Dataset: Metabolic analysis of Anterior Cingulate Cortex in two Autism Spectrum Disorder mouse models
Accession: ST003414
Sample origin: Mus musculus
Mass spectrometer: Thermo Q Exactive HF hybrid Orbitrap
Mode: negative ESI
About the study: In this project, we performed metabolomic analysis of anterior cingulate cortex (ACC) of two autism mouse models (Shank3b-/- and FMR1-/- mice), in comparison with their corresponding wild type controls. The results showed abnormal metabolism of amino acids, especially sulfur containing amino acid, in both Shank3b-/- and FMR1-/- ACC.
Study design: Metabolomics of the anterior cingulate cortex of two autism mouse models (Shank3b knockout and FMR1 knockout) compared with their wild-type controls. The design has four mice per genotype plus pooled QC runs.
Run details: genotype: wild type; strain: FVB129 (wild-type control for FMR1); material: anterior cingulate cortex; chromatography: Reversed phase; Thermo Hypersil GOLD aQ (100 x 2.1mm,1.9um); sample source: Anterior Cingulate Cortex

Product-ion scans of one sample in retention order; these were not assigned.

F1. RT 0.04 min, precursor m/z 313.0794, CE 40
mz_values = [71.806, 76.576, 91.022, 94.445, 105.529, 157.720, 246.147]
intensity_values = [48, 45, 100, 51, 55, 54, 46]

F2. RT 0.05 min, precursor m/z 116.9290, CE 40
mz_values = [55.372, 65.565, 72.751, 98.798, 99.926, 100.927, 116.929]
intensity_values = [3, 3, 2, 2, 38, 4, 100]

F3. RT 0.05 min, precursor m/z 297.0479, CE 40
mz_values = [60.979, 76.052, 149.010, 264.985, 297.047]
intensity_values = [19, 24, 83, 20, 100]

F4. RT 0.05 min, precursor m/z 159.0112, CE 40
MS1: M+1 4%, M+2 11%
mz_values = [81.945, 87.026, 99.926, 101.006, 116.929, 159.011]
intensity_values = [4, 10, 10, 70, 22, 100]

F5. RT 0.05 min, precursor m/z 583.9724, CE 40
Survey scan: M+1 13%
mz_values = [54.104, 61.079, 61.388, 70.424, 162.683, 250.884, 328.225]
intensity_values = [80, 100, 89, 86, 97, 82, 90]

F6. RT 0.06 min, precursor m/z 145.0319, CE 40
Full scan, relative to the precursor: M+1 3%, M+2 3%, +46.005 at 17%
mz_values = [51.739, 52.235, 63.447, 70.665, 87.026, 101.006, 145.032]
intensity_values = [12, 16, 15, 13, 85, 46, 100]

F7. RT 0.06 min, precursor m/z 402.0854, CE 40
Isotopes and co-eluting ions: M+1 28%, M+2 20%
mz_values = [89.532, 111.066, 115.807, 196.239, 277.189]
intensity_values = [84, 95, 80, 100, 99]

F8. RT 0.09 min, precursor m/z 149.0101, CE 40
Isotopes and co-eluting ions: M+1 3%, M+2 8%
mz_values = [50.458, 68.107, 101.147, 141.913, 149.010]
intensity_values = [23, 26, 25, 31, 100]

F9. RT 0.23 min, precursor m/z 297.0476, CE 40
mz_values = [89.007, 149.010, 264.985, 297.047]
intensity_values = [17, 81, 22, 100]

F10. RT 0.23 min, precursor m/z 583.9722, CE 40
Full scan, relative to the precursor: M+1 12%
mz_values = [110.144, 124.135, 365.195, 384.218]
intensity_values = [90, 94, 100, 93]

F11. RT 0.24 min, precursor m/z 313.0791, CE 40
mz_values = [52.065, 80.081, 91.022, 278.294, 302.296]
intensity_values = [35, 40, 89, 39, 100]

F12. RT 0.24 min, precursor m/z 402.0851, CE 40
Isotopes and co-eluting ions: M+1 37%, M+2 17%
mz_values = [62.621, 75.632, 76.282, 84.211, 92.794, 100.356, 118.319, 151.782, 171.522, 244.825]
intensity_values = [79, 93, 81, 76, 100, 84, 82, 84, 81, 89]

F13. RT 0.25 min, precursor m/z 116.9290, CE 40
mz_values = [76.947, 99.926, 104.104, 116.929]
intensity_values = [39, 59, 37, 100]

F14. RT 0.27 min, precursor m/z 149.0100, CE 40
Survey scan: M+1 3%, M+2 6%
mz_values = [74.991, 93.001, 103.030, 149.010]
intensity_values = [53, 44, 27, 100]

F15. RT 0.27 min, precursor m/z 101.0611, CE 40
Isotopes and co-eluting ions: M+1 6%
mz_values = [87.791, 101.061]
intensity_values = [8, 100]

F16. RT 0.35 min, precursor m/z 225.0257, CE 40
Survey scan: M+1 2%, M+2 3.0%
mz_values = [66.929, 74.991, 178.800, 225.027]
intensity_values = [7, 13, 8, 100]

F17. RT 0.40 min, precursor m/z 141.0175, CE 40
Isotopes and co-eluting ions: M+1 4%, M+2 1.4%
mz_values = [101.134]
intensity_values = [100]

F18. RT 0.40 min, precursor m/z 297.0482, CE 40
mz_values = [51.144, 58.869, 96.799, 112.297, 114.170, 149.010, 264.987, 297.047]
intensity_values = [22, 22, 25, 25, 31, 69, 32, 100]

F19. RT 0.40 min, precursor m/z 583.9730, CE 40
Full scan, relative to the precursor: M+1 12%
mz_values = [60.575, 69.613, 77.889, 79.800, 139.055, 139.740, 166.496, 190.030, 278.494]
intensity_values = [85, 81, 78, 86, 100, 91, 84, 94, 83]

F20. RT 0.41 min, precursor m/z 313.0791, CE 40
mz_values = [55.056, 91.022, 157.037, 209.028]
intensity_values = [86, 98, 100, 92]

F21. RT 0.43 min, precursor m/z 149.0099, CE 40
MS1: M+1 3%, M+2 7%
mz_values = [65.959, 74.991, 101.137, 149.010]
intensity_values = [41, 40, 35, 100]

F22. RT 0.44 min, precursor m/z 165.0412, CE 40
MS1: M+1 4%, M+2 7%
mz_values = [63.010, 66.884, 74.991, 93.002, 149.010, 165.042]
intensity_values = [3, 3, 10, 6, 100, 14]

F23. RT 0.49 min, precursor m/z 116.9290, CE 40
mz_values = [73.495, 78.501, 83.211, 99.926, 101.133, 111.509, 116.929]
intensity_values = [24, 27, 27, 53, 33, 26, 100]

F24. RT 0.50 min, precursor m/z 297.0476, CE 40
mz_values = [52.035, 148.822, 149.010, 264.985, 297.048]
intensity_values = [14, 14, 45, 26, 100]

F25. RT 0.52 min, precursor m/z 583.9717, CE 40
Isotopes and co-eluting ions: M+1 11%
mz_values = [58.969, 149.111, 183.163, 214.992, 268.025]
intensity_values = [73, 100, 81, 81, 72]

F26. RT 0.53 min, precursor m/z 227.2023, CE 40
mz_values = [50.889, 227.202]
intensity_values = [17, 100]

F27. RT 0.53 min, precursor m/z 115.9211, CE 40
mz_values = [99.906, 99.926, 100.926, 115.921]
intensity_values = [1, 42, 1, 100]

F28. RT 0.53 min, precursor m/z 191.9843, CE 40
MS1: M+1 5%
mz_values = [59.014, 65.903, 90.924, 91.921, 91.932, 104.081, 107.927]
intensity_values = [100, 1, 5, 2, 2, 1, 7]

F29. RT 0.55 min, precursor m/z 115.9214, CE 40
mz_values = [99.926, 100.926, 115.921]
intensity_values = [46, 1, 100]

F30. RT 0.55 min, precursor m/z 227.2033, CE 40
mz_values = [72.395, 73.067, 77.841, 114.165, 140.342, 167.931, 227.202]
intensity_values = [11, 16, 10, 12, 12, 12, 100]

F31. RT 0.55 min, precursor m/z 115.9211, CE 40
mz_values = [99.926, 100.926, 115.921]
intensity_values = [45, 2, 100]

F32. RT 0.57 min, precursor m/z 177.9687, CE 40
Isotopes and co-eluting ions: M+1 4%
mz_values = [59.014, 90.924, 91.921, 91.932, 150.935, 151.953, 177.969]
intensity_values = [100, 4, 1, 3, 1, 3, 2]

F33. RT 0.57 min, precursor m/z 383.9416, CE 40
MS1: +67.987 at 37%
mz_values = [59.014, 60.008, 80.968, 101.139, 116.138, 175.150, 177.968, 191.986, 193.965, 207.979, 235.974, 355.114]
intensity_values = [100, 4, 5, 5, 6, 6, 7, 5, 9, 19, 43, 5]

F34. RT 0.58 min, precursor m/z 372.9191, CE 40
mz_values = [59.014, 60.017, 61.988, 101.134, 172.941, 193.964, 194.963, 225.970, 234.976, 235.974, 236.973, 238.969, 271.811, 297.026, 302.271, 302.305, 330.912]
intensity_values = [100, 7, 8, 3, 4, 12, 6, 3, 7, 10, 16, 6, 4, 4, 4, 7, 10]

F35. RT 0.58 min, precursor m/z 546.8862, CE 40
mz_values = [51.850, 79.555, 88.237, 113.480, 129.396, 152.681, 160.841, 280.837, 327.336]
intensity_values = [73, 88, 100, 84, 78, 80, 88, 79, 96]

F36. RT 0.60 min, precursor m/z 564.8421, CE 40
mz_values = [53.065, 79.901, 164.100, 302.294, 399.746, 414.044, 507.174, 522.829]
intensity_values = [31, 30, 34, 100, 33, 31, 40, 48]

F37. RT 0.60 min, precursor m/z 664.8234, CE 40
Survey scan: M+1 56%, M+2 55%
mz_values = [59.014, 154.092, 306.212, 391.804, 595.459]
intensity_values = [79, 94, 83, 97, 100]

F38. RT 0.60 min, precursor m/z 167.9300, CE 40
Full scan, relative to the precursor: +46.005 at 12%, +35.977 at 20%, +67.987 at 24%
mz_values = [51.258, 66.589, 167.930]
intensity_values = [44, 49, 100]

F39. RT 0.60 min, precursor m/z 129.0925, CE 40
mz_values = [52.288, 53.953, 80.831, 100.587, 113.751, 129.092]
intensity_values = [34, 35, 47, 35, 36, 100]

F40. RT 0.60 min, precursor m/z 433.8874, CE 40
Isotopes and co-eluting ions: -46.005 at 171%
mz_values = [88.951, 101.130, 250.202, 367.923]
intensity_values = [71, 100, 71, 87]

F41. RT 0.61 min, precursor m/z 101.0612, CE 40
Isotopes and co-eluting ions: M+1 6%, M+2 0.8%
mz_values = [68.998, 101.061]
intensity_values = [4, 100]

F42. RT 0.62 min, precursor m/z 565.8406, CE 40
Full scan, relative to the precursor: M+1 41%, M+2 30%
mz_values = [53.738, 57.495, 219.359]
intensity_values = [82, 80, 100]

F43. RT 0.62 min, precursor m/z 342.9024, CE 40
mz_values = [67.903, 70.093, 200.890, 204.106]
intensity_values = [94, 84, 85, 100]

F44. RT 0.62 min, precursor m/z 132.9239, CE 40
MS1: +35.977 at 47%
mz_values = [50.843, 59.280, 115.921]
intensity_values = [23, 25, 100]

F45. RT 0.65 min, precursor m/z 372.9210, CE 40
mz_values = [51.046, 59.014, 60.017, 193.964, 194.965, 227.981, 236.975, 302.288]
intensity_values = [8, 100, 7, 11, 9, 9, 27, 11]

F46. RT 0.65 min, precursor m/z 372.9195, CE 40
mz_values = [53.900, 59.014, 157.120, 236.974, 238.970, 255.788, 361.750]
intensity_values = [11, 100, 10, 29, 13, 11, 11]

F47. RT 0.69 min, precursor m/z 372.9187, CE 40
mz_values = [59.014, 105.085, 133.064, 174.933, 236.974]
intensity_values = [100, 12, 12, 12, 26]

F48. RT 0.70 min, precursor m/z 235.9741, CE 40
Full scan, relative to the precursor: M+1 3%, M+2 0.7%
mz_values = [59.014, 60.017, 191.985, 208.951, 235.974]
intensity_values = [100, 2, 7, 3, 5]

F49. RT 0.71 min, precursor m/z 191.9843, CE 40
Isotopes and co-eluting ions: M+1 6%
mz_values = [51.983, 59.014, 90.924, 107.927, 126.013, 149.938, 150.935, 172.941, 191.985]
intensity_values = [1, 100, 2, 6, 1, 2, 2, 2, 1]

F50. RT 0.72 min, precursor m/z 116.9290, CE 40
mz_values = [99.926, 100.926, 116.929]
intensity_values = [33, 2, 100]

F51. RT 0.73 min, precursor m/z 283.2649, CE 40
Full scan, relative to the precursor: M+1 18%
mz_values = [283.187, 283.265, 283.322, 283.338]
intensity_values = [1, 100, 1, 1]

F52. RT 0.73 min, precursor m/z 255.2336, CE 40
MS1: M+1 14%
mz_values = [255.168, 255.234, 255.284, 255.318]
intensity_values = [1, 100, 1, 1]

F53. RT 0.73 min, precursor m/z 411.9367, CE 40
mz_values = [59.014, 97.076, 234.976, 235.975, 258.888, 400.288]
intensity_values = [100, 10, 24, 54, 11, 11]

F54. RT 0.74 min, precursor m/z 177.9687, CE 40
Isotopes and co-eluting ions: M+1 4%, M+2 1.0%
mz_values = [59.014, 90.924, 91.921, 91.932, 151.953, 177.968]
intensity_values = [100, 4, 1, 3, 3, 1]

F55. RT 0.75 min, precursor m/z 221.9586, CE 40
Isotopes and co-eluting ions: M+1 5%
mz_values = [59.014, 67.000, 177.968, 202.979]
intensity_values = [100, 6, 70, 8]

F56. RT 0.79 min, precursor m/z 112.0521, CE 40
mz_values = [53.323, 55.570, 63.740, 70.826, 73.244, 91.577, 112.052]
intensity_values = [9, 8, 7, 7, 7, 7, 100]

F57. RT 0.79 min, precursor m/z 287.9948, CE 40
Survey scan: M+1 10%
mz_values = [59.014, 65.366, 75.947, 184.106]
intensity_values = [100, 12, 12, 14]

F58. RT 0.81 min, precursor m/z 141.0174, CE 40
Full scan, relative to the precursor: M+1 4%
mz_values = [59.014, 77.083, 129.906]
intensity_values = [100, 8, 9]

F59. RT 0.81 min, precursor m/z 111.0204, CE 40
mz_values = [67.019, 111.021]
intensity_values = [50, 100]

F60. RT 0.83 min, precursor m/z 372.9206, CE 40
mz_values = [59.014, 60.017, 70.062, 119.890, 267.014, 302.303, 347.787]
intensity_values = [100, 14, 11, 12, 13, 15, 13]

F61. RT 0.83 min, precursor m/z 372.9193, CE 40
mz_values = [59.014, 172.952, 236.972, 299.212, 365.140]
intensity_values = [100, 14, 26, 16, 17]

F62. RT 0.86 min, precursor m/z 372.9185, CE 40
mz_values = [59.014, 135.004, 193.965, 236.974, 269.217, 285.770, 304.778]
intensity_values = [100, 13, 24, 27, 14, 17, 13]

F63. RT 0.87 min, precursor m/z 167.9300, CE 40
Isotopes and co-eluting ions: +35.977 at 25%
mz_values = [104.521, 120.741, 149.117, 162.234, 167.930]
intensity_values = [78, 74, 59, 77, 100]

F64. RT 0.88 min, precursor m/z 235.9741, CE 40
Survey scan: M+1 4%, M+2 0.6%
mz_values = [59.014, 60.017, 191.984, 208.951, 235.974]
intensity_values = [100, 2, 8, 3, 5]

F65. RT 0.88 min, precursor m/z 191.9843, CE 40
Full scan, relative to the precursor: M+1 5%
mz_values = [59.014, 67.967, 71.090, 90.924, 107.927, 149.125, 150.934]
intensity_values = [100, 1, 1, 3, 8, 2, 3]

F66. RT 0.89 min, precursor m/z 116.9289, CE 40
mz_values = [99.926, 100.926, 116.929]
intensity_values = [33, 2, 100]

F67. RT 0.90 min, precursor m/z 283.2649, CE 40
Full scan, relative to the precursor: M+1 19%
mz_values = [70.815, 283.265]
intensity_values = [1, 100]

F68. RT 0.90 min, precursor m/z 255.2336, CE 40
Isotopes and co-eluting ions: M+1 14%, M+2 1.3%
mz_values = [255.152, 255.234, 255.299]
intensity_values = [1, 100, 1]

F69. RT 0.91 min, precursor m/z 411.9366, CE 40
mz_values = [59.014, 94.048, 99.896, 101.135, 103.073, 126.982, 149.122, 234.977, 235.973, 302.296, 341.914, 345.779, 393.264]
intensity_values = [100, 11, 11, 10, 12, 14, 12, 18, 56, 13, 12, 11, 12]

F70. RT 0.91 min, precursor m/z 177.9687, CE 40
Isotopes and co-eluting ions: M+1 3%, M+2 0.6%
mz_values = [59.014, 90.924, 91.921, 91.931, 151.953, 177.968]
intensity_values = [100, 4, 1, 2, 2, 2]

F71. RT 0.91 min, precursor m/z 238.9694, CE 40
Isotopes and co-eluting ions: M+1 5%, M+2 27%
mz_values = [59.014, 61.018, 110.922, 116.929, 142.925, 152.012, 152.933, 176.895, 194.907, 194.979, 195.907, 211.947, 220.903, 238.970]
intensity_values = [100, 2, 2, 38, 11, 2, 4, 7, 22, 4, 3, 6, 4, 5]

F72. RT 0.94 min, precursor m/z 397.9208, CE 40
mz_values = [59.014, 73.066, 177.968, 221.957, 249.056, 312.202, 384.218]
intensity_values = [96, 74, 100, 77, 87, 77, 81]

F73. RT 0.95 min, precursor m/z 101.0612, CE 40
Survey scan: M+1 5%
mz_values = [71.077, 101.061]
intensity_values = [3, 100]

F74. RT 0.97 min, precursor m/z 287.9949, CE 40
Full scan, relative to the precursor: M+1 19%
mz_values = [59.014, 63.474, 68.277, 74.265, 75.808, 113.224, 125.610, 182.820, 193.211]
intensity_values = [100, 12, 10, 10, 13, 10, 11, 10, 10]
